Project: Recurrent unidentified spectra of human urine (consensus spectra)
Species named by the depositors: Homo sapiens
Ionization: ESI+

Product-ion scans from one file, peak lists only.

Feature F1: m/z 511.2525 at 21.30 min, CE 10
BEGIN PEAKS
55.0669/2%
62.8990/2%
86.9177/4%
124.1639/3%
128.8726/3%
143.8610/3%
184.0838/2%
192.0568/2%
204.0474/4%
306.1665/3%
335.2205/27%
347.4192/3%
362.2667/4%
450.3402/4%
470.1949/4%
478.7321/4%
511.2578/100%
END PEAKS

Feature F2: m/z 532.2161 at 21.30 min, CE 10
BEGIN PEAKS
74.9804/3%
105.0610/3%
189.9149/3%
237.8319/3%
270.7729/3%
283.7772/3%
321.2427/4%
340.9357/4%
348.2657/3%
391.4525/2%
402.7458/3%
444.9502/3%
450.1661/4%
468.1731/7%
486.1847/34%
491.1455/5%
491.1892/51%
491.2296/4%
509.2004/100%
527.2145/4%
532.2198/8%
END PEAKS

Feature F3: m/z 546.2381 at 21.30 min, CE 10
BEGIN PEAKS
125.0021/4%
136.9745/4%
151.0952/4%
178.2257/5%
200.7932/4%
200.8512/4%
298.8559/4%
332.3117/4%
370.3009/5%
423.7147/4%
424.5110/3%
430.4281/4%
446.1859/4%
463.2001/7%
505.0923/6%
505.2110/24%
511.2908/6%
523.2221/74%
525.4959/3%
541.2327/100%
541.2800/5%
546.2382/44%
END PEAKS

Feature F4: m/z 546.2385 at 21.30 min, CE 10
BEGIN PEAKS
296.8255/2%
296.9273/2%
313.3175/3%
372.1982/3%
463.2014/3%
469.7934/2%
477.2189/3%
481.2127/2%
505.0988/2%
505.2125/16%
523.1039/5%
523.2219/23%
531.1608/2%
541.2329/100%
546.2355/12%
END PEAKS

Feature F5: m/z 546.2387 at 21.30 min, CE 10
BEGIN PEAKS
114.0663/3%
178.2256/4%
316.7413/3%
353.2328/6%
354.3793/3%
370.3343/3%
372.1989/3%
463.2004/4%
505.2105/19%
523.2222/65%
541.2334/100%
546.2385/31%
END PEAKS

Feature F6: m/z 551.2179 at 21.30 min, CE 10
BEGIN PEAKS
82.9529/1%
105.9521/1%
109.1139/1%
129.1260/1%
176.9615/1%
178.2290/3%
200.2571/1%
203.0088/1%
255.2773/1%
320.9791/1%
411.2025/1%
505.2102/5%
507.0769/1%
508.1575/1%
513.9921/1%
523.2204/8%
527.1387/1%
541.2320/1%
551.2160/100%
END PEAKS

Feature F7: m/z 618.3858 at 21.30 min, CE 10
BEGIN PEAKS
72.8876/1%
85.9664/1%
114.0660/1%
116.0636/1%
118.9832/1%
119.9059/1%
167.9564/1%
176.0094/1%
178.2142/2%
212.1080/1%
235.7950/1%
308.1612/1%
332.7276/1%
388.1138/1%
442.3535/2%
443.1189/1%
618.3855/100%
END PEAKS

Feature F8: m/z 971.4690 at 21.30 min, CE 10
BEGIN PEAKS
178.2150/8%
179.1088/6%
204.0867/21%
212.0057/6%
253.8826/3%
276.8190/6%
295.3408/6%
298.0657/4%
335.3072/6%
346.1757/6%
412.8999/6%
505.3341/6%
524.7112/6%
583.4576/6%
681.2440/100%
704.6893/6%
705.4445/6%
716.2267/7%
738.3425/9%
862.7097/7%
END PEAKS

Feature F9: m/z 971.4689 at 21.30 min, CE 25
BEGIN PEAKS
178.2290/11%
204.0866/9%
214.9865/8%
232.9969/10%
275.0076/13%
330.9976/44%
349.0078/19%
373.0087/8%
391.0190/36%
419.2110/16%
435.2067/13%
445.1906/9%
463.2019/41%
487.2020/18%
505.2115/100%
523.2225/56%
541.2328/35%
547.2219/9%
551.2164/9%
565.2328/32%
621.2251/14%
681.2421/22%
END PEAKS

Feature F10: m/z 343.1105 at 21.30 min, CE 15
BEGIN PEAKS
215.0518/15%
217.0676/4%
233.0625/6%
235.0780/30%
256.0784/3%
258.0940/58%
261.0578/2%
279.0679/100%
302.0838/69%
320.0944/90%
343.1107/11%
END PEAKS

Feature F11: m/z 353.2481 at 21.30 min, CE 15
BEGIN PEAKS
105.0150/4%
171.7904/5%
178.2273/17%
232.9285/6%
254.1613/6%
271.1690/8%
272.1731/25%
290.8880/9%
298.1870/6%
308.2456/7%
308.9002/23%
313.0726/100%
313.9055/8%
313.9860/9%
314.0756/5%
318.2288/7%
331.0827/52%
331.9163/32%
334.1275/5%
336.2177/6%
336.2404/37%
350.1255/5%
END PEAKS

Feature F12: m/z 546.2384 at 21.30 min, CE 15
BEGIN PEAKS
50.0546/3%
56.9350/4%
67.8993/2%
70.0308/2%
105.0193/2%
146.1792/3%
192.0295/4%
232.9970/5%
370.3020/8%
394.3862/5%
435.2065/4%
440.8039/4%
449.2219/3%
463.1997/23%
505.0938/4%
505.2107/25%
523.2228/63%
541.2330/100%
546.2383/8%
END PEAKS

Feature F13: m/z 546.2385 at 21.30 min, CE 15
BEGIN PEAKS
165.2136/5%
214.9872/6%
296.9663/5%
370.1560/5%
370.2994/5%
388.1082/5%
406.4516/6%
435.2069/10%
445.1910/7%
446.5119/4%
449.2246/5%
463.1997/41%
477.2172/7%
481.2116/9%
500.8473/5%
505.0976/9%
505.2118/46%
523.2224/86%
541.2329/100%
543.1943/5%
543.6675/4%
546.2374/16%
END PEAKS

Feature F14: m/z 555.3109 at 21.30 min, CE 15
BEGIN PEAKS
101.9763/2%
121.1602/2%
142.9306/2%
154.8254/2%
166.0868/2%
213.0824/2%
217.0325/2%
249.2795/2%
263.9332/2%
317.3051/2%
323.1556/2%
330.9651/6%
348.1408/2%
348.9766/9%
361.0994/3%
379.1135/3%
379.2466/5%
379.2830/10%
397.1541/3%
400.9606/2%
457.1758/3%
555.3113/100%
END PEAKS

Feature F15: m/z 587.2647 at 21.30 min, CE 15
BEGIN PEAKS
78.8792/4%
82.0705/3%
92.0905/7%
111.0937/7%
127.0953/4%
165.0483/7%
197.0067/6%
201.0957/6%
245.8587/6%
317.8310/7%
358.2834/12%
398.6639/7%
489.2298/8%
505.2140/9%
523.2225/59%
541.2334/100%
546.2388/36%
554.2827/6%
564.2488/84%
END PEAKS

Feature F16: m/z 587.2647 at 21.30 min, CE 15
BEGIN PEAKS
115.1115/2%
168.1575/4%
177.8881/3%
178.2257/5%
216.2130/4%
284.9026/4%
292.0313/4%
315.0894/3%
357.2787/5%
358.2827/12%
391.7960/4%
461.9503/2%
463.2008/5%
467.1558/6%
505.2131/13%
523.2220/53%
541.2327/100%
546.2379/36%
564.2486/90%
END PEAKS

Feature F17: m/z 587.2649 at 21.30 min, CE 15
BEGIN PEAKS
71.1040/3%
75.9255/4%
150.1756/3%
162.2007/4%
311.1284/4%
344.4114/3%
357.2779/6%
358.2825/11%
413.7182/3%
457.0287/4%
458.1062/2%
484.0400/4%
489.2347/6%
505.2151/5%
512.4157/3%
513.2609/3%
523.2223/56%
523.3708/4%
541.2325/100%
546.2393/30%
564.2488/53%
END PEAKS

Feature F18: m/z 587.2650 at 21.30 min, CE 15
BEGIN PEAKS
56.9308/3%
79.8823/5%
138.0816/5%
186.0828/5%
196.8052/6%
294.2491/6%
357.2791/6%
358.2824/12%
379.2624/6%
379.7960/5%
382.2437/5%
470.1410/6%
505.2134/11%
518.5112/6%
523.2220/63%
536.6701/6%
541.2327/100%
546.2390/22%
564.2484/57%
567.4139/6%
END PEAKS

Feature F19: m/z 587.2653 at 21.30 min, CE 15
BEGIN PEAKS
71.0160/4%
89.1184/3%
103.9737/4%
164.1213/3%
192.0611/4%
256.7144/4%
333.8545/3%
389.7786/4%
391.7499/3%
402.4388/3%
411.2092/3%
414.2842/3%
435.2081/4%
463.2018/9%
505.2132/13%
523.2227/43%
541.2328/100%
546.2386/42%
559.2432/5%
564.2491/93%
564.3009/4%
587.2649/6%
END PEAKS

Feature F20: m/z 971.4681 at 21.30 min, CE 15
BEGIN PEAKS
255.2112/9%
273.2215/19%
330.9971/6%
391.0188/14%
448.1153/8%
489.2455/44%
490.2501/6%
505.2119/41%
505.7141/5%
523.2219/43%
541.2316/30%
551.2194/10%
565.2324/49%
577.2319/8%
579.2108/35%
593.2295/8%
603.2117/5%
621.2206/40%
639.2342/7%
663.2311/26%
681.2427/100%
734.3768/5%
END PEAKS

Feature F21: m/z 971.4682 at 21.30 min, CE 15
BEGIN PEAKS
51.0204/3%
204.0871/21%
255.2116/3%
275.7618/3%
391.0184/13%
489.2460/5%
504.0927/4%
504.1494/3%
505.0872/9%
505.2121/17%
505.7118/3%
514.2159/3%
523.2218/8%
541.2321/4%
565.2343/4%
621.2240/5%
663.2341/8%
681.1750/4%
681.2436/100%
699.2523/3%
738.3386/3%
901.8340/3%
END PEAKS

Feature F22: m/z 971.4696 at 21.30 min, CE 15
BEGIN PEAKS
107.1160/5%
122.9489/5%
181.1086/5%
204.0871/20%
207.2261/5%
391.0194/13%
467.1539/5%
505.0851/5%
505.2139/15%
523.2220/12%
565.2352/8%
586.3245/4%
621.2227/7%
650.3270/5%
663.2361/7%
681.2438/100%
700.0850/4%
746.1794/4%
811.2538/5%
820.2966/4%
829.8670/6%
844.4825/5%
END PEAKS

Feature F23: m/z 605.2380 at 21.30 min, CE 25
BEGIN PEAKS
204.9641/7%
301.1552/100%
329.1405/5%
359.2785/5%
403.1793/8%
407.1740/16%
419.1744/11%
427.1889/5%
429.2343/6%
435.1686/9%
437.1852/9%
447.2430/20%
449.1839/5%
453.1793/10%
465.2535/9%
477.1785/8%
523.1841/26%
541.1943/13%
548.4196/5%
564.2104/9%
571.7108/5%
601.8979/5%
END PEAKS

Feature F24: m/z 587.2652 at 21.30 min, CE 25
BEGIN PEAKS
98.9755/7%
170.9971/7%
186.9917/7%
232.9984/6%
255.2118/5%
389.2007/8%
407.2104/12%
417.1958/11%
419.2107/26%
435.2059/45%
437.2209/10%
445.1895/17%
450.8881/5%
463.2009/73%
477.2193/5%
481.2121/10%
505.2113/11%
523.2222/55%
541.2327/100%
541.4938/5%
546.2396/11%
564.2482/26%
END PEAKS

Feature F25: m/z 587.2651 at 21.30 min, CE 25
BEGIN PEAKS
178.2268/12%
186.9915/6%
214.9867/11%
232.9976/9%
273.9471/5%
358.2831/6%
407.2112/7%
411.2511/9%
412.2393/6%
417.1948/6%
419.2111/6%
435.2059/28%
445.1896/19%
449.2223/5%
463.2008/80%
477.2187/8%
481.2122/14%
487.2043/5%
505.2109/23%
523.2219/51%
541.2327/100%
564.2499/7%
END PEAKS

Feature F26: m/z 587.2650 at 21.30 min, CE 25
BEGIN PEAKS
178.2280/20%
186.9918/7%
199.1332/8%
214.9868/14%
232.9971/11%
407.2124/5%
411.2553/6%
417.1949/11%
418.4970/6%
419.2105/7%
435.2062/32%
445.1914/16%
449.2231/8%
451.6880/5%
463.2016/100%
477.2183/9%
481.2110/14%
486.2184/7%
489.2315/6%
505.2110/34%
523.2224/40%
541.2322/43%
END PEAKS

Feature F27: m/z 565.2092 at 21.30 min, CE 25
BEGIN PEAKS
158.9729/15%
205.9621/20%
233.9573/18%
251.9679/33%
384.1718/22%
390.1620/22%
404.1776/38%
408.1725/100%
420.1723/32%
426.1822/83%
436.1671/72%
438.1829/53%
440.1616/31%
450.1826/51%
454.1774/93%
462.1824/15%
463.2018/25%
466.1781/16%
482.1729/18%
506.1728/21%
524.1831/92%
542.1947/15%
END PEAKS

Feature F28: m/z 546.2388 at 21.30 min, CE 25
BEGIN PEAKS
98.9755/15%
170.9969/14%
186.9916/16%
190.9867/8%
214.9869/8%
232.9972/16%
370.3022/10%
389.2004/12%
401.2020/8%
407.2116/27%
417.1957/44%
419.2119/43%
435.2061/93%
437.2218/14%
445.1919/24%
463.2010/100%
477.2172/15%
481.2109/12%
505.2107/30%
523.2222/68%
541.2332/97%
546.2390/8%
END PEAKS

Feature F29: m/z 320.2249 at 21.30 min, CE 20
BEGIN PEAKS
77.0058/76%
94.0323/100%
142.1591/2%
161.1326/9%
162.1360/4%
187.0390/5%
188.0470/4%
233.0698/4%
235.0423/15%
262.0650/3%
274.2247/4%
277.0967/7%
279.1045/3%
279.1269/6%
297.0630/4%
297.0873/9%
297.1156/3%
297.1375/10%
297.1737/6%
302.2194/5%
315.1483/3%
END PEAKS

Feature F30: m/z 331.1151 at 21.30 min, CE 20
BEGIN PEAKS
126.0218/3%
171.0053/2%
173.9721/1%
183.0991/48%
184.1026/3%
187.1484/1%
189.0156/3%
195.0764/2%
205.1587/2%
239.1794/6%
257.1902/2%
268.0392/3%
285.1850/11%
286.1887/1%
291.0546/1%
307.1583/1%
313.1799/1%
313.2161/1%
331.1154/100%
END PEAKS
